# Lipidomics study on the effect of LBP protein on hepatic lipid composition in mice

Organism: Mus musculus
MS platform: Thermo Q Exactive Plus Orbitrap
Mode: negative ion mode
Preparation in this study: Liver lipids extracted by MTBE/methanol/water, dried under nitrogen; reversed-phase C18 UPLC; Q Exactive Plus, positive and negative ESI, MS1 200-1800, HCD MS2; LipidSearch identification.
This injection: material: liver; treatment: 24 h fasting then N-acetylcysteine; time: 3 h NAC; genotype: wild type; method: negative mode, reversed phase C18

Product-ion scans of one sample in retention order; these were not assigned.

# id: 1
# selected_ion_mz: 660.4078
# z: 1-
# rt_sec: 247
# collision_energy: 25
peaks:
355.1573 999
405.1718 921
304.9150 533
598.3877 173
76.9222 138

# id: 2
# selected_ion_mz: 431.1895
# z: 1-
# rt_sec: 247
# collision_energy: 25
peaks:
431.1895 999
99.9247 502
399.1227 462
116.9274 313
115.9196 249
427.1573 124
281.0494 62
413.1782 51
294.0564 47
320.0708 40
226.9654 38
158.9771 33
160.8916 32
387.2011 21
280.0397 20
100.9323 19
351.1267 19
302.0620 18

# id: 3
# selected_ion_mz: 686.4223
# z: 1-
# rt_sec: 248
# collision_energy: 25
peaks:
355.1581 999
431.1899 575
116.9276 167
99.9248 115
115.9196 73
301.2388 44
301.2015 42
427.1568 35
355.1072 27
413.1801 26
450.0034 23
240.8717 22
168.0628 22

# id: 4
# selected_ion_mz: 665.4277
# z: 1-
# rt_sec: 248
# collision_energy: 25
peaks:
255.2325 999
283.2649 480
461.2223 408
174.9552 223
301.2147 171
665.4355 113
153.0915 109
134.9342 61

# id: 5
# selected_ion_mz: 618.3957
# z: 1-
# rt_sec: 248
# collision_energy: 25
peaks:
618.3933 999
362.1562 356
301.2090 301
338.1540 221
99.9247 134
168.0725 133
348.0368 118
258.2779 117

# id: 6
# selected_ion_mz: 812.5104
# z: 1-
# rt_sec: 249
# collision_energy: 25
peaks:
812.5067 999
255.2328 274
301.2224 213
281.2485 207
112.9841 203
96.9720 170
283.2635 162
174.9561 157
328.9487 157
317.3234 153
267.9334 149
97.9882 149
125.0982 132

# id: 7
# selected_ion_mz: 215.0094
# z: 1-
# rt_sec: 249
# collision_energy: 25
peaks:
215.0092 999
215.1275 12
215.0582 9
215.0485 6
214.9606 5

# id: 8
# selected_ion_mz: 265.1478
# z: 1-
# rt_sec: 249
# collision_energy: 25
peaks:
265.1477 999
96.9590 61

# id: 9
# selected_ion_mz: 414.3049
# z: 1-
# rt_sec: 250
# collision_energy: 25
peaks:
414.3047 999
148.0428 244
366.3014 139
322.3105 56
159.8935 54
308.2950 21
144.9205 14
158.0117 11
115.9192 11
328.7703 10

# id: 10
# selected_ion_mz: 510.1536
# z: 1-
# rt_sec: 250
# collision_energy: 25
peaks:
442.1650 999
398.1770 918
386.1778 488
301.2294 229
313.3019 203
187.9419 200
304.9138 172
231.9310 147
305.9165 145
429.1598 135
312.2994 124
174.9558 96
285.2712 89
283.2638 87
241.2185 80
175.9410 79
298.9001 77
112.9846 74

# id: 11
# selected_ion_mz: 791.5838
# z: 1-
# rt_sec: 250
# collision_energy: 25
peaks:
283.2640 999
723.5963 273
791.5835 73
284.2672 49

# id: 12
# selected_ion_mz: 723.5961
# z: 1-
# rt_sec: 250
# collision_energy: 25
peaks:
283.2640 999
723.6064 92
284.2677 46

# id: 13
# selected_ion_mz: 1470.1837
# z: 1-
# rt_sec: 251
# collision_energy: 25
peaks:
283.2641 999
723.5964 209
1470.1914 88
284.2675 75
283.3012 20

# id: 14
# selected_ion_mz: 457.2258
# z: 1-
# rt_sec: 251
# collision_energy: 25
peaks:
172.9543 999
115.9197 713
116.9274 574
283.2640 382
174.9555 340
457.2314 307
99.9244 294
117.9352 233
304.9137 203
100.9247 111
118.9352 103
99.0074 103
301.2159 78
304.0833 69
100.9318 68
171.9454 64
383.1898 63
145.0508 55

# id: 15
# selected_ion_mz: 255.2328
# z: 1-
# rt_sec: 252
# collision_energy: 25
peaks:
255.2325 999
186.9295 9

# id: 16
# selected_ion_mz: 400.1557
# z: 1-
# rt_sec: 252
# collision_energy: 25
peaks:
355.1580 999
115.9197 683
99.9247 650
144.9227 294
116.9274 202
100.9326 73
356.1707 32
355.1065 27
301.2216 26
312.1862 23

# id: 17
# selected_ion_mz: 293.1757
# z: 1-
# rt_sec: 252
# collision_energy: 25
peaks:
236.1049 999
293.1780 804
221.1541 698
220.1463 169
193.1591 77
249.1862 39
96.9589 31

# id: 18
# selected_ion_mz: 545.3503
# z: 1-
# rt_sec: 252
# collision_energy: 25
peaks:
545.3525 999
283.2640 646
113.0235 314
485.3271 286
201.0567 252
187.0414 196
261.0786 166
169.0308 123
455.3194 120
157.0306 120
301.2123 109
425.3096 101
117.0351 97
307.7372 77
152.9949 72
125.0232 70
383.2143 65
501.5353 63

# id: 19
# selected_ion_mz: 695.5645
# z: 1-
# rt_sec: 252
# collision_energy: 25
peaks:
283.2640 999
255.2322 245
695.5668 178
284.2667 55
355.1600 41
301.2220 40
283.2273 35
361.8960 25
288.8304 25
213.9420 23

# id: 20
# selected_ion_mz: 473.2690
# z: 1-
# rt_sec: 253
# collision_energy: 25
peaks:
473.2688 999
188.9979 167
145.0069 42
301.2055 34
110.9442 22
261.8809 20
232.7705 17
280.9982 17

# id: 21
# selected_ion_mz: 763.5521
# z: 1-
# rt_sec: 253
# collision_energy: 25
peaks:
283.2642 999
695.5660 419
255.2317 226
301.2180 50
311.3438 38
110.9462 37
168.0744 36

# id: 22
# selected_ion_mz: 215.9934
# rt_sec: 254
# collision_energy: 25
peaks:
215.9928 999
157.8623 31
125.8723 23
144.0078 20

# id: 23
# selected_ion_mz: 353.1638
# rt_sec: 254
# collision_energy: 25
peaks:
353.1624 999
114.9331 242
281.2482 158
89.0232 89
97.9302 76
113.9252 53
341.1630 35
309.1734 26
255.2319 23
323.1522 21
98.9375 12
144.9140 7

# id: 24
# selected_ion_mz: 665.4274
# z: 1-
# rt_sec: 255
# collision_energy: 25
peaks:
255.2326 999
283.2635 193
461.2238 126
228.2726 103
165.0903 103
153.0912 90
470.9877 75
174.9559 74

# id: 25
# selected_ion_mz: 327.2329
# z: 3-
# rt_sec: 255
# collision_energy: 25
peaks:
327.2321 999
283.2431 570
190.9276 208
146.9380 200
229.1959 98
174.9555 77
229.4056 47
126.2335 35
104.4351 31
135.6590 30
106.0248 29

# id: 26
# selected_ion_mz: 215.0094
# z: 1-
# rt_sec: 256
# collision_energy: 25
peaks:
215.0092 999
215.1275 11
214.9607 7
215.0583 6
215.0480 6

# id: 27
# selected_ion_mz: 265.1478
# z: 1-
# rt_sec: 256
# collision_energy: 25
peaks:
265.1476 999
96.9590 51

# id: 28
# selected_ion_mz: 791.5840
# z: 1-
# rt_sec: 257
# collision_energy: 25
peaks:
283.2640 999
723.5958 281
791.5831 72
284.2678 44

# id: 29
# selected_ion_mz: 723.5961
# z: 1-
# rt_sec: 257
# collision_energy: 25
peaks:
283.2639 999
723.6026 91
284.2672 48

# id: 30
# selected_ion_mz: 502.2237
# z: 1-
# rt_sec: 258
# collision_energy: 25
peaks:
190.9641 999
385.2052 705
429.1942 414
502.2213 304
341.2145 214
174.9552 178
146.9741 144
304.9146 138
305.2441 112
103.9187 93
301.2264 92
227.8773 90
219.0696 75
456.1340 55
421.9877 51
354.8370 49
154.8929 49
340.8531 49

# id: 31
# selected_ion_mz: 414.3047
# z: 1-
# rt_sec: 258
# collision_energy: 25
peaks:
414.3047 999
148.0428 318
366.3005 143
159.8929 68
228.2032 45
301.2052 45
322.3107 36
356.1644 34
297.2828 30
308.2957 30
80.9281 27
211.0639 26
158.0115 26

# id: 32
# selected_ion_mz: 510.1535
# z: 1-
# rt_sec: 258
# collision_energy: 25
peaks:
442.1668 999
398.1776 789
305.9180 491
301.2287 435
386.1773 407
115.9199 221
304.9137 197
174.9548 182
197.2204 180
80.9271 139

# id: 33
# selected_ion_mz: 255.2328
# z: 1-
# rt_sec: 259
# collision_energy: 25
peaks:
255.2327 999
186.9289 16

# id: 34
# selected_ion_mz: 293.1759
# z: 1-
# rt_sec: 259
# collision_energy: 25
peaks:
236.1051 999
293.1783 901
221.1541 755
220.1463 204
193.1594 69
249.1841 37
96.9587 32
228.0370 21

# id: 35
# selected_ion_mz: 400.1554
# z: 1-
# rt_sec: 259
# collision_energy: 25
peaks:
355.1581 999
99.9247 827
364.1708 802
115.9197 750
118.8987 517
144.9224 249
116.9275 239
135.9019 104
100.9323 78
301.2270 56
144.9098 38
89.0034 35
134.8939 35
89.9152 28
95.9286 27
116.9992 26

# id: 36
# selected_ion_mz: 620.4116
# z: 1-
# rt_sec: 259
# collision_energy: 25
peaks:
620.4120 999
364.1711 312
338.1554 294
99.9246 87
255.2327 44
281.2485 39
301.2083 22
155.0991 15
353.7486 11
301.2431 11
543.4086 11
155.1125 10
589.8864 10
115.0184 9

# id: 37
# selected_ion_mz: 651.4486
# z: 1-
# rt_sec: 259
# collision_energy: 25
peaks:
255.2325 999
228.2639 116
174.9559 114
475.7896 92
222.2685 86
309.0868 81
118.1348 73

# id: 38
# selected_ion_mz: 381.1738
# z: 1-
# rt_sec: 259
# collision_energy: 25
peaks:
381.1738 999
116.9275 210
99.9247 72
115.9197 49
369.1734 29
337.1836 26
100.9326 15
351.1637 15
377.1436 8
117.9352 8
363.1624 5

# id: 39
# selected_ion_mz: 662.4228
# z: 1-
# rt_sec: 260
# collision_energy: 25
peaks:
381.1738 999
116.9275 97
115.9197 23
99.9249 21

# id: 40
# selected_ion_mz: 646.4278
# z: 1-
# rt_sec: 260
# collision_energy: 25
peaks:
646.4272 999
364.1710 583
281.2485 88
99.9246 76
397.1674 28
382.1833 12

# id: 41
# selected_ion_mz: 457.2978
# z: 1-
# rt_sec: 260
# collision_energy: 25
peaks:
115.9196 999
425.1390 704
172.9541 173
174.9546 169
283.2640 132
116.9274 100
99.9248 75
100.9326 69
226.8764 57
160.8923 48
304.9135 46
301.2155 45
117.9349 36
83.0491 32
383.1909 31
99.0077 28
152.9953 27
366.6870 25

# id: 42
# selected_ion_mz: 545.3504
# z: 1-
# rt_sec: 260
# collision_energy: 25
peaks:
545.3513 999
283.2641 299
485.3300 273
425.3107 231
113.0236 196
455.3191 163
226.9285 113
152.9951 89
301.2306 73
187.0417 65
201.0574 58
117.0352 56
157.0282 49
85.0287 46
169.0299 45
413.4759 41
174.9557 41
318.7914 39

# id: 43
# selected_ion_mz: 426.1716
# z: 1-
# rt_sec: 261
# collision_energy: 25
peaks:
381.1736 999
99.9247 754
115.9197 674
144.9226 294
116.9274 161
301.2115 98
100.9327 73
382.1931 50
381.1178 48
338.2036 38
400.7148 25
110.9473 22
234.7315 21

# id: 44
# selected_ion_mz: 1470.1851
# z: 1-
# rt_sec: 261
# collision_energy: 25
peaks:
283.2641 999
723.5963 638
284.2668 85
724.5956 69
722.6002 64

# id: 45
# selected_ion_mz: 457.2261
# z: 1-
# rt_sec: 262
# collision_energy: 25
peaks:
115.9196 999
425.1388 380
172.9539 163
457.2254 162
116.9277 74
100.9325 73
174.9555 64
283.2656 59
99.9246 49
304.9139 28
228.1435 26
160.8926 24
409.2033 24

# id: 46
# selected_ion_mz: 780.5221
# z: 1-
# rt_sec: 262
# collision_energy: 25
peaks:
780.5225 999
283.2638 272
707.4918 172
99.9246 126
386.2097 61
157.9671 49
440.2260 47
496.2509 43
424.2296 42
442.2404 40
116.9273 37
227.2787 29
466.2379 25
301.2313 24
227.2565 20
211.9786 18
383.1892 17
304.9138 16

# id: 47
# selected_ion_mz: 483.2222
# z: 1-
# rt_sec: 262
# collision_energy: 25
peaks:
483.2225 999
115.9197 40
283.2623 33
255.2328 28
99.9243 21
81.0571 19
105.0610 18
481.5812 18
233.9995 18
171.1853 16

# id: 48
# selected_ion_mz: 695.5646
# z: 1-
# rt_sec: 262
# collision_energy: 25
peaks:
255.2329 999
283.2638 853
695.5670 747
301.2020 116
301.2419 98
174.9561 96
282.2525 81
281.2500 78
279.2321 65
522.2286 61
96.9173 55
284.2669 54
466.4352 54
256.2383 49

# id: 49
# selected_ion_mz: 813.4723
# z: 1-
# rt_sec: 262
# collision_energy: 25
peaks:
275.2013 999
813.4759 657
327.2325 573
541.1648 229
283.2425 216
301.2180 175
758.2786 93
110.9384 84
98.0868 77

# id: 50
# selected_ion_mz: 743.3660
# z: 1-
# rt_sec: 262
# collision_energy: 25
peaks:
159.0838 999
110.9394 44
283.2639 36
160.9102 28
116.9512 25
102.9383 25

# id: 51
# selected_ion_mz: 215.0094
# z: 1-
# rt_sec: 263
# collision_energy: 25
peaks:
215.0093 999
215.1279 11
215.0583 9
215.0484 5
214.9608 5
214.9705 5

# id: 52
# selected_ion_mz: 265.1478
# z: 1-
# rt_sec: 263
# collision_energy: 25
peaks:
265.1477 999
96.9590 56

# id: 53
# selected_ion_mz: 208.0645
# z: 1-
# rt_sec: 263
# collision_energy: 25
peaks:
208.0643 999
163.9855 15
79.9562 8
103.9191 8
164.1071 8
162.9823 7
163.8463 5

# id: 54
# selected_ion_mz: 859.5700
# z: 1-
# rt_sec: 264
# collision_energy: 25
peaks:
723.5955 999
283.2645 753
112.9845 244
791.5808 132
301.2152 113
799.6716 76
372.1443 40
721.0051 39
414.2148 38
75.9603 35
283.2963 27

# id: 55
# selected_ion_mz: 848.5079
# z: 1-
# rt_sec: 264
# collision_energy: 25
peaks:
780.5216 999
283.2630 115
707.4937 72
99.9249 63
848.5082 47
157.9674 44
440.2202 27
442.2421 26
124.0099 26
578.0116 22

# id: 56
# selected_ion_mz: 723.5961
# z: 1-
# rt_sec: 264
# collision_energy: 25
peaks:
283.2640 999
723.5963 426
284.2674 45

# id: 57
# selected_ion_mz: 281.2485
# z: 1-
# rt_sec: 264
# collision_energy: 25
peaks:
281.2484 999
281.3210 8
281.1758 7

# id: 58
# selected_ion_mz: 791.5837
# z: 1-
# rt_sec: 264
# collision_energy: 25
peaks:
283.2641 999
723.5963 840
284.2675 48
791.5826 31

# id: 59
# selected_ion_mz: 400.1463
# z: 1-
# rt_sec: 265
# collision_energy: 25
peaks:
400.1473 999
364.1709 217
355.1594 171
118.8989 162
115.9198 126
99.9248 115
301.2086 81
135.9014 56
116.9280 55
144.9225 40
217.0523 32
82.0005 28

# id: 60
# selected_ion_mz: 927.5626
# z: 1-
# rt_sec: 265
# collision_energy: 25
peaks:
723.5966 999
283.2639 687
112.9846 311
791.5834 165
301.2168 70
723.4526 61
180.9728 49
94.0988 39
126.9732 37
191.1391 35
147.1621 34

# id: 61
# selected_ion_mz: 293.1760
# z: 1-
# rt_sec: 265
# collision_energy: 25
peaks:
293.1785 999
236.1050 895
221.1542 619
220.1464 150
193.1589 60
249.1857 39
96.9589 25
236.1332 19

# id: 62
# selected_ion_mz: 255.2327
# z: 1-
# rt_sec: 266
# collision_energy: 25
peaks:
255.2327 999
186.9285 31

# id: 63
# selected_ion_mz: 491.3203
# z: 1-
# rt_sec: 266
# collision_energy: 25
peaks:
491.3202 999
96.9593 47
301.2276 38
335.8938 25
394.9626 22
168.0552 21

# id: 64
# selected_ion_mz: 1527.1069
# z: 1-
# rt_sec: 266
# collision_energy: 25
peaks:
283.2645 999
781.5273 901
780.5229 623
724.5999 348
723.5974 328
284.2676 190
231.5424 98
526.6860 96
452.6543 95
636.0021 83
263.1580 83
262.0870 79
611.3526 77
109.6679 77
184.9574 74
219.5832 71

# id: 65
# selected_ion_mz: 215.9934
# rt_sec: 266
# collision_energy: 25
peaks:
215.9932 999
144.0078 23
157.8623 10
125.8727 9

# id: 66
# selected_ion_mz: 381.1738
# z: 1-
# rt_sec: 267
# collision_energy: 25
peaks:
381.1738 999
116.9275 218
99.9247 69
115.9197 53
369.1741 31
337.1852 26
351.1626 17
100.9326 13
377.1419 9
117.9349 7
84.9377 6

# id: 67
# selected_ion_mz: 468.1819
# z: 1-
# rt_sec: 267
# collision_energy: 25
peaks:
412.1920 999
455.1741 797
115.9197 749
424.1928 717
468.1817 542
99.9247 510
175.9412 397
116.9276 357
144.9225 353
423.1840 261
384.1974 247
414.2087 187
397.1659 171
157.9305 105
100.9323 88
368.2024 88
227.2871 80
343.0490 80

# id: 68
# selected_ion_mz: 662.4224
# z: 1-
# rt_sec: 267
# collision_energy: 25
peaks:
381.1739 999
116.9275 91
115.9199 23

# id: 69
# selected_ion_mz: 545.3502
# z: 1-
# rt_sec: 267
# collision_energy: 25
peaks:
545.3508 999
283.2641 308
425.3073 233
485.3297 215
455.3164 168
113.0234 167
117.0353 88
301.2248 76
152.9941 54
187.0410 52
201.0562 50
218.9242 36
169.9847 36
345.2695 34
218.0899 34

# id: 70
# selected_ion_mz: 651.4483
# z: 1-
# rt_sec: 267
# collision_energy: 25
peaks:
255.2330 999
301.2349 513
242.9438 260
355.8681 228
261.0195 198
175.1150 190

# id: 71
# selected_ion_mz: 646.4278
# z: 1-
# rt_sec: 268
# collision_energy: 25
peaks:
646.4280 999
364.1707 615
99.9251 73
228.8241 69
281.2479 65
255.2328 44
333.9812 39

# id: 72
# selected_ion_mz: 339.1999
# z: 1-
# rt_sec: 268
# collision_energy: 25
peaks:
339.1998 999
101.0233 149
75.0076 61
254.7613 33
110.9435 29
215.7576 26
136.0208 23

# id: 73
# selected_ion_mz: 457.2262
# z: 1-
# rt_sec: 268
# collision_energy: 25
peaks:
115.9197 999
457.2263 158
425.1382 134
172.9540 133
100.9325 82
116.9275 64
99.9245 45
174.9555 27
409.2048 26
383.1896 24
283.2649 21

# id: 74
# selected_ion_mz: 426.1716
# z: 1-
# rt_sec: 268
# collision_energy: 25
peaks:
381.1740 999
99.9247 994
115.9197 661
144.9225 286
116.9276 166
141.9353 99
100.9324 66
381.1178 41
297.3365 34
301.2149 32
382.1913 29
161.8928 27
210.8555 23
